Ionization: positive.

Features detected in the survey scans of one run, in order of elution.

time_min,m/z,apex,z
4.05,126.995,4.1e3,-
4.05,457.271,1.1e4,1
4.05,512.195,4.0e3,-
4.07,761.589,6.0e3,-
4.07,554.243,3.3e3,-
4.07,256.954,3.1e3,-
4.09,737.648,3.3e3,-
4.09,471.284,4.2e3,-
4.10,805.917,4.8e3,-
4.10,788.619,3.5e3,-
4.11,366.138,3.6e3,-
4.11,603.535,3.1e3,-
4.13,296.115,8.5e3,-
4.13,761.583,3.7e3,-
4.13,299.110,7.1e3,-
4.14,948.835,5.9e3,-
4.14,808.576,3.7e3,-
4.15,282.907,3.0e3,-
4.17,375.232,5.6e3,-
4.18,368.240,4.8e3,-
4.19,393.223,3.2e3,-
4.19,273.951,3.3e3,-
4.20,760.589,6.3e3,-
4.20,213.146,5.1e3,-
4.20,441.487,1.9e4,-
4.20,479.229,5.3e3,-
4.21,218.974,3.4e3,-
4.21,357.136,4.9e3,-
4.21,487.149,3.9e3,-
4.22,261.110,6.8e3,-
4.22,844.438,3.2e3,-
4.23,844.250,3.1e3,-
4.23,226.178,4.6e3,-
4.23,266.174,4.5e3,-
4.23,761.589,3.9e3,-
4.23,257.975,3.6e3,-
4.23,256.954,3.4e3,-
4.24,177.953,5.3e3,-
4.24,115.960,3.9e3,-
4.25,218.151,5.0e3,-
4.25,282.903,3.7e3,-
4.25,307.182,3.5e3,-
4.25,273.955,3.2e3,-
4.25,787.603,3.1e3,-
4.25,477.271,1.5e4,1
4.26,356.073,3.6e3,-
4.27,292.069,4.5e3,-
4.27,928.948,3.6e3,-
4.28,290.074,9.2e3,-
4.28,929.128,4.8e3,-
4.28,217.578,4.6e3,-
4.28,292.073,4.5e3,-
4.28,206.068,3.6e3,-
4.28,197.064,2.9e3,-
4.28,218.977,3.2e3,-
4.29,202.216,8.3e3,-
4.29,929.221,5.0e3,-
4.29,273.951,3.4e3,-
4.31,369.195,3.0e3,-
4.31,353.227,4.1e3,-
4.31,255.010,3.7e3,-
4.32,163.075,3.1e3,-
4.33,255.945,1.1e4,-
4.33,256.954,3.4e3,-
4.34,377.228,3.4e3,-
4.34,301.216,3.3e3,-
4.34,137.986,3.0e3,-
4.34,218.151,5.2e3,-
4.34,257.975,3.7e3,-
4.35,262.236,1.4e4,-
4.35,237.002,5.6e3,-
4.35,199.187,9.4e3,-
4.35,218.974,3.3e3,-
4.35,229.139,3.3e3,-
4.36,282.907,3.6e3,-
4.37,231.904,6.4e3,-
4.37,278.024,3.1e3,-
4.37,808.591,2.9e3,-
4.38,252.633,1.7e4,2
4.38,504.263,1.1e4,1
4.38,488.294,7.5e3,-
4.39,414.299,1.4e4,1
4.39,226.212,3.9e3,-
4.39,244.225,3.4e3,-
4.39,245.135,4.4e3,-
4.40,585.270,1.0e4,1
4.40,163.075,4.3e3,-
4.40,323.081,2.9e3,-
4.41,216.098,5.3e3,-
4.41,126.991,4.7e3,-
4.41,273.955,3.3e3,-
4.42,282.907,3.5e3,-
4.42,256.954,3.4e3,-
4.42,115.961,4.7e3,-
4.43,210.185,4.7e3,-
4.43,375.213,2.9e3,-
4.44,257.979,3.5e3,-
4.45,273.951,3.4e3,-
4.47,255.945,1.2e4,-
4.48,261.107,7.0e3,-
